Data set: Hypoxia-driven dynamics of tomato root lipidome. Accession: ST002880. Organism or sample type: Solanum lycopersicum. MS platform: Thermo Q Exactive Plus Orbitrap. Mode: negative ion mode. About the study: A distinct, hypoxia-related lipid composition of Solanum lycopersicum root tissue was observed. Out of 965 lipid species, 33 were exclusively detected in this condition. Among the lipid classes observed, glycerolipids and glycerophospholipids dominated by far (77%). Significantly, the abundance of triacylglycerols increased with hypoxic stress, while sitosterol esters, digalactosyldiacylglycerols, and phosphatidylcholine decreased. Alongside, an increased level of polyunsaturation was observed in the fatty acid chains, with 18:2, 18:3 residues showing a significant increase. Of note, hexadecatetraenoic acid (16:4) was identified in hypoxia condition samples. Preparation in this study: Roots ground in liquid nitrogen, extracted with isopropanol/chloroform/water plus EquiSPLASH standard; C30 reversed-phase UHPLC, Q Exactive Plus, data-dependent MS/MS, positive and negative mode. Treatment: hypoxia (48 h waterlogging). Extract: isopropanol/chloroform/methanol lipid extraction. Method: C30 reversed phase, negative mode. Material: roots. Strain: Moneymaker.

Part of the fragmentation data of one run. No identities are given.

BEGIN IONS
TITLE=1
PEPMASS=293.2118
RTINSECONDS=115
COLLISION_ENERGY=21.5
96.958 999
END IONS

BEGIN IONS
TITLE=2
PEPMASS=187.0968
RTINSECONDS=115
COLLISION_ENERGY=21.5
187.097 999
125.096 430
113.925 273
98.938 159
142.928 111
99.924 85
97.930 63
52.951 39
158.891 38
END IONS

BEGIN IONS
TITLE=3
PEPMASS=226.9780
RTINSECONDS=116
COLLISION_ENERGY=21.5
112.984 999
68.994 110
205.135 47
90.994 45
191.107 42
END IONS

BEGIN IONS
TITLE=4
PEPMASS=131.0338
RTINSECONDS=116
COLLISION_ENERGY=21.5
113.925 999
99.924 869
87.044 210
131.033 95
85.065 64
119.961 56
END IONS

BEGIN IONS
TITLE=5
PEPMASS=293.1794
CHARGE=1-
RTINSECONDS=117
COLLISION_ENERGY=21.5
293.179 999
96.959 8
END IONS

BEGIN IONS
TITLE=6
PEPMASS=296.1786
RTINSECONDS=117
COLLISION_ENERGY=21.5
296.179 999
278.221 70
200.858 63
222.929 28
END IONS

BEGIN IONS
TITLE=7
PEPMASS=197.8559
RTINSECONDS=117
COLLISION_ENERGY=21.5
197.856 999
71.017 160
119.889 31
108.332 29
97.157 28
117.262 28
107.662 28
107.443 27
74.214 27
END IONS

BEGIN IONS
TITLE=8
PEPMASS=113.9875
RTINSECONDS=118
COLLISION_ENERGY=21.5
68.994 999
69.998 762
97.930 442
113.988 169
102.037 55
67.036 43
END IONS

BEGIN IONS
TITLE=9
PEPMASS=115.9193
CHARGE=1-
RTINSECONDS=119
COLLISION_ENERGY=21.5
115.919 999
99.924 111
END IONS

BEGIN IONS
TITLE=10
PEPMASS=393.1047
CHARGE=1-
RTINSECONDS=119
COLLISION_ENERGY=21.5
180.889 999
116.927 207
393.100 150
313.147 114
375.128 70
115.919 55
100.933 36
286.149 26
80.104 23
END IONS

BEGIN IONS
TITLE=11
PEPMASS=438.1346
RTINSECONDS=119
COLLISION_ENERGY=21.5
241.217 999
144.922 413
393.137 410
99.924 387
115.919 272
100.932 115
293.178 92
196.036 87
241.193 84
303.994 62
422.815 59
233.033 52
61.890 51
71.025 50
END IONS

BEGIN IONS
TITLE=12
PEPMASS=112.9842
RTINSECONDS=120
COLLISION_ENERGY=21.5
68.994 999
112.984 100
END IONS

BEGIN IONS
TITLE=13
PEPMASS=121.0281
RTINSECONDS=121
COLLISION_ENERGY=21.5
121.028 999
70.077 124
52.982 11
58.978 9
END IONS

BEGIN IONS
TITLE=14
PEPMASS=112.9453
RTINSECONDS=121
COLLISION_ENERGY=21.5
68.994 999
END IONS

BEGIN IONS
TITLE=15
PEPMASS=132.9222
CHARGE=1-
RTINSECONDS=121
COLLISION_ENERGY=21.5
115.919 999
132.922 209
100.932 68
116.920 39
END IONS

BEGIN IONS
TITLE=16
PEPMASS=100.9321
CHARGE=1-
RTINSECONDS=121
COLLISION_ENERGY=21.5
100.932 999
83.929 7
END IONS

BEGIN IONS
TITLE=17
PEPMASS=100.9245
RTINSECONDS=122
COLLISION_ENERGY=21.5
100.925 999
83.929 9
END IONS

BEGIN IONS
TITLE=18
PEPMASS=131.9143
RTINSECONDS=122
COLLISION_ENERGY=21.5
115.919 999
99.924 197
100.932 73
END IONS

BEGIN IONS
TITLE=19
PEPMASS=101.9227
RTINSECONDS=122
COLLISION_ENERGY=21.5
99.924 999
101.923 299
69.891 90
69.895 23
END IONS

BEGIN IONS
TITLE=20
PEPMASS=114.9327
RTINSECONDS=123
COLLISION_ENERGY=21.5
114.933 999
99.924 834
70.023 182
68.994 95
97.930 82
END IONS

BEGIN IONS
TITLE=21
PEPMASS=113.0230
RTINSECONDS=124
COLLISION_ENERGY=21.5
68.994 999
END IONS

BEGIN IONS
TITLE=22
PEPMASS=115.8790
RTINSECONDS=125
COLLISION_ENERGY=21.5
99.924 999
115.879 69
END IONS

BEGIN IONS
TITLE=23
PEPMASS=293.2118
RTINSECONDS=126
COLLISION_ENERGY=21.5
293.209 999
96.958 223
END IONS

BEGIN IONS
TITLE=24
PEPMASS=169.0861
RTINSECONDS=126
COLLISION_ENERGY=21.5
125.096 999
169.087 296
86.922 62
62.926 51
END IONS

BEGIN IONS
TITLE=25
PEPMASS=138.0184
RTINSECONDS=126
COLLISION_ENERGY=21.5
138.018 999
71.193 366
71.197 260
94.028 139
71.200 116
96.304 100
62.206 94
71.186 94
53.610 91
END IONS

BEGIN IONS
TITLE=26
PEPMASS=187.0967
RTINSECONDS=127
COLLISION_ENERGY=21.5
187.097 999
113.925 456
125.096 409
98.938 296
97.930 172
99.924 140
142.928 121
115.920 110
158.893 88
126.100 61
78.049 61
159.893 57
169.071 53
73.921 51
END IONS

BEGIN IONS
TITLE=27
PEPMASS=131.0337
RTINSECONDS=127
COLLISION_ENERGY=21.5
113.925 999
99.924 789
87.044 141
85.064 83
97.872 57
55.047 51
END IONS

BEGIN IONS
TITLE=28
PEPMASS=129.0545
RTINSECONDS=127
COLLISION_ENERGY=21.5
99.924 999
129.055 517
85.028 435
52.976 316
71.890 270
END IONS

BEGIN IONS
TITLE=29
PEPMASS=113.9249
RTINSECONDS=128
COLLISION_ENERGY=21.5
113.925 999
68.994 214
69.998 164
97.930 125
70.907 68
END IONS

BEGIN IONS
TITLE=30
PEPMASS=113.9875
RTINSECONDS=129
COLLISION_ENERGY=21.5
68.994 999
69.998 926
97.930 689
113.987 157
86.955 61
52.900 51
END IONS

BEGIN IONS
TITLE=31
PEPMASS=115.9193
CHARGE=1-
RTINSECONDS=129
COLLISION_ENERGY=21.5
115.919 999
99.924 100
70.399 26
END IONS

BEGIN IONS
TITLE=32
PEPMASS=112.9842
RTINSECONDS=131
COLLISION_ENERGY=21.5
68.994 999
112.984 105
END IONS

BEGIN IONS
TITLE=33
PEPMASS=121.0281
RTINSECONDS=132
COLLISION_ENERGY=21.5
121.028 999
70.067 94
70.072 43
END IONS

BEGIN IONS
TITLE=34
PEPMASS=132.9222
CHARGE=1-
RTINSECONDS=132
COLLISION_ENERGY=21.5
115.919 999
132.922 193
100.932 72
116.919 39
END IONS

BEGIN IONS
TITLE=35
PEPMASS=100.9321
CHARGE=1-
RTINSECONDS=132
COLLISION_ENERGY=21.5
100.932 999
100.925 498
99.924 382
100.963 8
100.898 7
END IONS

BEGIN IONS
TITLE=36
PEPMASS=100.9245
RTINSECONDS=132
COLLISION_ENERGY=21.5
100.932 999
100.925 526
99.924 432
100.965 6
100.896 6
END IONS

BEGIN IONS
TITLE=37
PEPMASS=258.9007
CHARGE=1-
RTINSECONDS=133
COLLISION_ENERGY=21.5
200.858 999
99.924 43
END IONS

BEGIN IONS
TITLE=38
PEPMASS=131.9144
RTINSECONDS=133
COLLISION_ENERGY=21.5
115.919 999
99.924 158
100.932 57
END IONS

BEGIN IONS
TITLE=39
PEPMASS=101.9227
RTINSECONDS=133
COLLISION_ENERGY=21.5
99.924 999
101.923 327
END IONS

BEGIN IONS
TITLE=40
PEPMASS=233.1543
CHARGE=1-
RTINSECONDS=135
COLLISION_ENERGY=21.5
233.154 999
69.884 110
69.888 50
188.941 15
221.119 13
END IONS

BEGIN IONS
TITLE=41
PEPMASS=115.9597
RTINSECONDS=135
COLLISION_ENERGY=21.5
99.924 999
70.930 70
70.926 63
END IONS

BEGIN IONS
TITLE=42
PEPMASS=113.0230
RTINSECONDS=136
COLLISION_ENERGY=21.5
68.994 999
END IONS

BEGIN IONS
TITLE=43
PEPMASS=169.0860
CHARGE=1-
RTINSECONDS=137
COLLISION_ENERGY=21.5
125.096 999
169.086 380
57.082 64
84.014 64
END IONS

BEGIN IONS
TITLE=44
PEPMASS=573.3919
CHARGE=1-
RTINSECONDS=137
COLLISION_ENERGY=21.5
513.370 999
288.293 790
433.096 54
392.397 51
215.055 51
57.042 47
261.215 46
269.102 44
END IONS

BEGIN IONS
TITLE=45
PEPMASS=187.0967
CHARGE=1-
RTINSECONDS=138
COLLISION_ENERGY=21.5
187.097 999
125.096 579
113.925 546
98.938 150
142.928 140
99.924 125
97.930 123
143.897 115
159.893 58
95.856 54
115.919 50
END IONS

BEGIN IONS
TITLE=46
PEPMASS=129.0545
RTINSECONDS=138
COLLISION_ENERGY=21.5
99.924 999
85.028 462
69.983 427
END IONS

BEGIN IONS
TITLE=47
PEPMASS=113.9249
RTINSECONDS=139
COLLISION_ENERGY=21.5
113.925 999
68.994 179
69.998 152
97.930 93
70.909 50
70.905 27
91.044 12
105.034 10
END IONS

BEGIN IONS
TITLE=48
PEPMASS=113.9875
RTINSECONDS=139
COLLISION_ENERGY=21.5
68.994 999
69.998 890
97.930 537
113.988 133
END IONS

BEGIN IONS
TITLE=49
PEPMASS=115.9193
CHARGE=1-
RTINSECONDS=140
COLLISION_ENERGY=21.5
115.919 999
99.924 100
END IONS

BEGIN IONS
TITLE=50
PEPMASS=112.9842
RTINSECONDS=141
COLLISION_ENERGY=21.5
68.994 999
112.984 109
END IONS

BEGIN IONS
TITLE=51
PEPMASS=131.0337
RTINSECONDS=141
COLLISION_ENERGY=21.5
113.925 999
99.924 711
87.044 130
131.033 102
80.932 57
79.018 47
113.968 46
53.915 43
END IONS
